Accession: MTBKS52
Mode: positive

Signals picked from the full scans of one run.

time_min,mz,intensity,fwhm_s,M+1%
11.63,229.146,1.8e1,7,-
11.64,511.249,6.2e1,7,-
11.64,568.238,5.2e1,8,-
11.64,544.274,4.3e1,4,-
11.64,515.322,4.2e1,7,-
11.64,635.209,3.5e1,8,-
11.64,431.191,3.2e1,8,-
11.64,617.245,1.7e1,5,-
11.64,140.996,1.7e1,5,-
11.65,543.779,4.1e1,7,-
11.66,501.275,2.6e1,5,-
11.66,115.965,2.4e1,7,-
11.66,313.278,1.9e1,5,-
11.70,650.217,2.5e1,7,-
11.70,158.963,4.7e1,16,-
11.71,651.218,3.2e1,8,-
11.71,653.218,2.6e1,8,-
11.72,677.366,3.5e1,7,-
11.72,186.960,2.9e1,4,-
11.72,130.968,1.9e1,18,-
11.74,520.334,3.5e1,4,-
11.74,523.275,3.2e1,4,-
11.74,653.233,2.6e1,4,-
11.74,111.519,2.5e1,36,-
11.77,280.235,4.6e1,3,-
11.77,186.968,3.4e1,4,-
11.78,158.962,5.1e1,15,-
11.78,184.988,3.1e1,12,-
11.78,1103.317,2.5e1,3,112
11.80,1102.556,2.5e1,4,120
11.81,1103.302,2.8e1,6,62
11.81,335.157,2.0e1,3,-
11.84,280.240,5.4e1,3,-
11.85,143.960,3.0e1,18,-
11.86,454.289,5.4e1,4,-
11.87,497.339,5.7e1,4,-
11.92,128.953,2.2e1,15,-
11.93,455.215,7.7e1,10,-
11.93,489.263,7.1e1,11,-
11.94,261.222,5.6e1,9,-
11.94,262.229,1.8e1,4,-
11.95,182.968,2.3e1,6,-
11.96,415.224,5.4e1,9,-
11.96,489.153,3.5e1,8,-
11.96,865.462,2.3e1,6,57
11.97,416.226,2.6e1,5,-
11.97,490.267,2.2e1,3,-
12.02,545.379,2.0e1,7,-
12.04,184.987,3.3e1,16,-
12.04,356.152,1.8e1,6,-
12.04,679.422,1.7e1,3,-
12.05,380.335,4.6e1,5,-
12.07,445.309,5.5e1,6,-
12.07,703.386,2.6e1,8,-
12.07,331.287,2.3e1,6,-
12.08,313.245,6.3e1,5,-
12.09,158.962,4.0e1,12,-
12.09,424.358,3.1e1,6,-
12.09,397.381,1.9e1,8,-
12.11,437.284,1.8e1,5,-
12.12,437.291,2.0e1,5,-
12.14,476.272,3.3e1,9,-
12.15,619.277,2.4e1,3,-
12.16,297.142,2.5e1,7,-
12.17,436.280,6.3e1,7,-
12.17,456.297,4.6e1,4,-
12.17,580.298,2.9e1,8,-
12.17,278.186,2.2e1,3,-
12.17,595.252,2.1e1,5,-
12.19,141.963,3.7e1,2,-
12.19,262.147,2.9e1,7,-
12.19,140.995,2.3e1,6,-
12.20,276.632,2.7e1,4,-
12.20,263.235,2.2e1,4,-
12.20,278.189,2.1e1,4,-
12.20,261.223,2.0e1,3,-
12.21,597.306,2.8e1,10,-
12.21,296.136,2.4e1,5,-
12.21,513.304,2.2e1,7,-
12.21,596.258,1.9e1,6,-
12.21,276.627,1.7e1,5,-
12.22,579.290,7.6e1,10,-
12.22,415.223,2.7e1,6,-
12.22,161.096,1.7e1,6,-
12.23,275.628,1.8e1,7,-
12.26,524.353,4.9e1,4,-
12.26,415.231,3.1e1,8,-
12.26,544.335,2.7e1,5,-
12.27,337.279,2.0e1,5,-
12.27,412.200,1.7e1,6,-
12.29,141.958,3.3e1,7,-
12.29,110.016,2.5e1,4,-
12.30,455.222,2.2e1,4,-
12.31,158.961,4.5e1,7,-
12.34,141.982,2.3e1,6,-
12.34,128.950,1.9e1,5,-
12.35,241.882,1.7e1,5,-
12.36,165.991,2.0e1,5,-
12.37,140.993,2.7e1,4,-
12.37,703.382,2.1e1,6,-
12.38,111.520,4.5e1,14,-
12.38,184.987,4.1e1,13,-
12.41,529.262,2.0e1,8,-
12.42,243.889,1.9e1,7,-
12.46,184.990,3.7e1,4,-
12.46,115.965,2.8e1,48,-
12.46,112.517,2.5e1,26,-
12.46,336.259,2.1e1,3,-
12.46,241.886,1.9e1,6,-
12.47,110.018,3.2e1,89,-
12.48,480.306,7.6e1,7,40
12.49,113.015,2.3e1,20,-
12.53,539.325,2.5e1,5,-
12.54,115.967,3.3e1,21,-
12.55,182.970,3.4e1,5,-
12.56,141.986,2.7e1,5,-
12.57,141.962,3.0e1,4,-
12.57,145.957,1.8e1,7,-
12.59,149.022,3.3e1,4,-
12.61,115.964,2.8e1,5,-
12.63,149.025,4.9e1,3,-
12.63,524.295,2.4e1,5,-
12.63,128.952,1.9e1,4,-
12.64,301.141,3.8e1,5,-
12.65,241.885,2.2e1,11,-
12.66,182.968,3.0e1,10,-
12.67,165.987,2.1e1,14,-
12.68,158.964,4.2e1,29,-
12.68,141.961,3.7e1,4,-
12.68,140.996,2.9e1,9,-
12.70,243.888,1.9e1,10,-
12.70,335.267,1.7e1,3,-
12.71,141.987,2.6e1,7,-
12.72,547.325,2.4e1,3,-
12.73,186.977,2.9e1,2,-
12.74,546.317,6.1e1,7,-
12.74,580.328,3.1e1,7,-
12.74,623.363,1.9e1,4,-
12.79,622.376,6.4e1,7,-
12.79,115.964,3.3e1,4,-
12.80,141.963,3.0e1,4,-
12.80,366.371,2.6e1,12,-
12.80,145.958,1.8e1,10,-
12.81,335.262,3.2e1,4,-
12.81,429.314,1.8e1,8,-
12.83,113.017,1.9e1,4,-
12.84,113.965,2.9e1,32,-
12.85,186.979,2.7e1,3,-
12.85,182.969,3.0e1,3,-
12.89,141.958,2.8e1,4,-
12.90,140.997,2.8e1,10,-
12.91,141.985,3.0e1,5,-
12.91,567.202,1.7e1,3,-
12.93,158.963,3.2e1,13,-
12.93,473.156,2.4e1,7,-
12.95,604.208,1.7e1,6,-
12.96,563.199,1.9e1,7,-
12.96,492.281,1.8e1,10,-
12.96,565.207,5.2e1,8,31
12.97,115.967,3.2e1,14,-
12.98,141.985,3.0e1,4,-
12.98,110.016,2.6e1,5,-
12.99,491.277,6.2e1,10,-
12.99,473.263,5.4e1,10,-
12.99,562.202,1.8e1,9,-
12.99,580.326,1.7e1,4,-
13.01,747.427,3.9e1,5,57
13.01,712.469,6.3e1,5,-
13.01,335.257,4.8e1,12,-
13.01,184.989,4.6e1,7,-
13.01,622.380,2.1e1,5,-
13.01,497.310,1.9e1,6,-
13.02,890.549,6.5e1,11,53
13.02,140.997,3.0e1,8,-
13.02,722.492,1.9e1,4,-
13.03,659.365,6.9e1,4,-
13.03,891.539,2.8e1,4,-
13.03,588.363,2.7e1,5,-
13.03,466.713,2.6e1,4,-
13.04,550.411,3.8e1,10,-
13.06,143.962,4.5e1,39,-
13.06,243.885,2.6e1,6,-
13.08,182.963,3.1e1,5,-
13.10,184.987,4.9e1,7,-
13.11,693.463,3.3e1,4,-
13.12,366.374,5.6e1,26,-
13.12,659.364,2.6e1,5,-
13.12,545.386,6.8e1,6,41
13.13,465.718,4.9e1,10,90
13.13,110.018,2.4e1,39,-
13.14,532.411,7.0e1,5,-
13.14,901.468,1.7e1,4,-
13.15,158.968,2.7e1,6,-
13.17,223.991,1.7e1,13,-
13.17,279.192,2.9e1,5,-
13.17,492.176,2.1e1,4,-
13.19,335.261,3.9e1,4,-
13.19,141.959,3.1e1,7,-
13.23,458.237,4.3e1,7,-
13.23,112.517,3.2e1,31,-
13.23,492.170,2.6e1,3,-
13.23,891.476,1.7e1,8,-
13.24,263.238,8.1e1,8,-
13.24,489.164,2.8e1,6,-
13.25,488.165,1.7e1,6,-
13.26,245.223,2.6e1,3,-
13.27,493.167,5.2e1,9,23
13.28,418.245,4.7e1,9,-
13.28,140.994,3.1e1,11,-
13.28,489.171,2.8e1,6,-
13.28,243.884,2.6e1,7,-
13.29,419.269,2.0e1,8,-
13.31,186.981,2.4e1,9,-
13.31,269.177,2.2e1,6,-
13.38,141.983,3.4e1,7,-
13.39,457.229,7.1e1,8,-
13.39,184.987,5.0e1,14,-
13.39,491.175,4.9e1,5,-
13.39,113.963,2.0e1,14,-
13.40,143.961,4.8e1,26,-
13.40,158.962,2.4e1,16,-
13.41,243.888,2.7e1,7,-
13.42,101.071,1.9e1,15,-
13.43,145.958,2.3e1,9,-
13.45,186.984,3.2e1,4,-
13.45,223.992,2.0e1,4,-
13.45,141.958,1.8e1,5,-
13.45,113.015,3.1e1,43,-
13.45,141.988,2.9e1,5,-
13.46,112.519,3.2e1,4,-
13.46,366.372,2.7e1,6,-
13.47,115.966,3.0e1,30,-
13.48,340.358,2.4e1,5,-
13.48,141.955,1.8e1,5,-
13.50,537.194,3.3e1,3,-
13.50,113.968,1.9e1,6,-
13.51,509.290,3.2e1,5,-
13.51,473.261,3.1e1,6,-
13.52,300.976,2.2e1,4,-
13.53,184.989,3.9e1,6,-
13.53,435.245,2.7e1,5,-
13.53,270.600,2.3e1,3,-
13.53,894.471,1.8e1,3,-
13.53,607.180,1.7e1,8,-
13.54,491.278,4.6e1,8,-
13.54,1024.465,2.3e1,3,-
13.54,527.248,2.1e1,5,-
13.56,538.186,2.6e1,6,-
13.56,145.954,1.9e1,4,-
13.56,709.192,1.7e1,5,-
13.56,449.269,2.4e1,4,-
13.56,539.680,2.3e1,3,-
13.56,339.289,1.8e1,10,-
13.57,580.221,3.1e1,6,-
13.57,336.330,2.0e1,5,-
13.58,270.596,3.3e1,10,-
13.58,1504.719,1.7e1,6,-
13.59,511.225,7.9e1,9,50
13.59,1503.739,2.8e1,4,-
13.59,685.122,2.5e1,5,-
13.59,543.180,2.1e1,8,-
13.59,939.493,1.7e1,8,-
13.60,893.487,6.7e1,9,63
13.60,271.095,5.3e1,15,40
13.60,578.193,4.7e1,10,-
13.60,528.325,4.3e1,10,-
13.60,948.520,2.9e1,6,-
13.60,781.320,2.5e1,4,-
13.61,780.306,2.5e1,8,65
13.61,521.223,2.1e1,10,-
13.61,290.608,7.7e1,12,32
13.61,917.515,6.7e1,15,55
13.61,1503.719,2.6e1,7,-
13.62,537.189,5.8e1,12,-
13.62,313.264,5.5e1,9,-
13.62,947.522,5.4e1,8,-
13.62,291.607,3.8e1,10,-
13.62,300.978,3.3e1,10,-
13.63,512.229,5.0e1,5,-
13.63,510.226,1.7e1,5,-
13.64,514.304,1.9e1,5,-
13.65,917.529,6.2e1,7,-
13.65,536.188,4.7e1,12,-
13.65,539.689,2.6e1,10,-
13.65,989.505,2.4e1,3,-
13.65,1025.471,2.1e1,4,-
13.65,435.256,1.9e1,5,-
13.66,507.254,4.4e1,13,-
13.66,580.211,2.8e1,12,-
13.66,101.072,1.7e1,8,-
13.66,1009.516,1.7e1,6,-
13.67,641.108,2.0e1,9,-
13.67,182.966,3.1e1,17,-
13.67,534.281,3.0e1,3,-
13.67,418.245,1.8e1,4,-
13.68,243.890,2.5e1,5,-
13.69,639.120,3.2e1,4,-
13.69,491.280,2.1e1,5,-
13.71,141.980,5.1e1,5,-
13.72,542.189,2.6e1,3,-
13.72,145.953,1.7e1,3,-
13.73,536.188,2.7e1,2,-
13.73,154.971,1.7e1,4,-
13.74,578.189,2.5e1,3,-
13.75,338.276,2.8e1,4,-
13.75,537.193,2.4e1,6,-
13.75,491.181,1.9e1,6,-
13.76,223.990,2.3e1,31,-
13.76,376.323,1.7e1,7,-
13.77,184.985,5.6e1,14,-
13.77,186.977,2.7e1,3,-
13.77,491.172,2.4e1,4,-
13.77,241.885,2.0e1,4,-
13.78,417.239,7.4e1,19,-
13.79,341.366,2.2e1,6,-
13.80,184.988,5.6e1,4,-
13.80,457.238,3.7e1,9,-
13.80,747.440,1.7e1,5,-
13.81,101.070,2.1e1,7,-
13.82,263.239,2.9e1,3,-
13.83,526.390,1.9e1,6,-
13.83,113.015,3.8e1,23,-
13.87,284.918,2.1e1,5,-
13.88,429.316,2.2e1,5,-
13.89,186.980,3.6e1,15,-
13.89,115.966,3.1e1,72,-
13.89,465.266,2.5e1,5,-
13.89,165.993,2.0e1,10,-
13.89,408.364,1.7e1,4,-
13.89,182.963,2.8e1,6,-
13.90,141.986,3.7e1,10,-
13.92,145.959,2.9e1,6,-
13.94,142.990,2.3e1,14,-
13.94,399.308,1.7e1,6,-
13.97,284.913,1.9e1,14,-
13.98,243.885,4.8e1,17,-
13.98,417.243,3.9e1,12,-
13.98,245.881,1.9e1,5,-
13.99,101.072,2.9e1,4,-
13.99,263.237,2.0e1,3,-
14.00,140.996,5.0e1,14,-
14.00,457.239,3.0e1,3,-
14.01,165.991,2.2e1,5,-
14.02,633.419,1.9e1,4,-
14.03,141.982,5.3e1,10,-
14.04,243.888,4.7e1,9,-
14.05,417.235,3.4e1,3,-
14.05,184.987,6.6e1,14,-
14.05,284.912,1.8e1,4,-
14.05,241.889,1.7e1,6,-
14.05,245.883,1.7e1,6,-
14.07,457.231,2.6e1,4,-
14.07,165.987,2.1e1,10,-
14.08,311.263,2.3e1,3,-
14.10,141.987,4.1e1,7,-
14.10,411.205,2.2e1,3,-
14.11,338.273,3.4e1,7,-
14.11,142.993,2.2e1,5,-
14.11,443.340,2.2e1,8,-
14.15,140.996,3.2e1,3,-
14.16,352.323,6.0e1,6,-
14.16,241.887,2.2e1,3,-
14.16,487.366,1.8e1,5,-
14.18,374.306,3.8e1,6,-
14.18,339.146,2.1e1,3,-
14.19,333.153,3.5e1,3,-
14.19,457.232,2.4e1,7,-
14.19,311.262,1.9e1,6,-
14.19,245.884,1.9e1,5,-
14.20,332.151,2.8e1,3,-
14.20,223.991,2.2e1,17,-
14.21,141.983,4.6e1,5,-
14.21,261.223,2.9e1,6,-
14.22,243.889,5.5e1,5,-
14.22,182.964,3.3e1,10,-
14.23,498.320,6.3e1,4,-
14.23,725.429,2.1e1,3,-
14.24,693.452,6.5e1,9,44
14.24,271.190,4.9e1,4,-
14.24,765.379,2.3e1,7,-
14.24,749.418,2.1e1,6,-
14.24,868.309,1.9e1,4,-
14.25,813.390,7.2e1,7,53
14.25,693.461,6.0e1,4,-
14.25,337.280,4.7e1,4,-
14.25,756.526,4.1e1,4,-
14.25,667.379,3.9e1,3,-
14.25,140.999,3.3e1,7,-
14.25,806.391,2.9e1,7,-
14.25,145.953,2.4e1,5,-
14.25,627.377,2.2e1,5,-
14.25,253.178,2.1e1,4,-
14.25,489.351,1.8e1,5,-
14.26,385.191,8.1e1,8,30
14.26,271.086,8.0e1,5,-
14.26,691.413,2.6e1,6,-
14.26,816.392,1.8e1,6,-
14.27,767.382,5.3e1,7,-
14.27,505.357,2.3e1,3,-
14.27,869.302,2.2e1,7,-
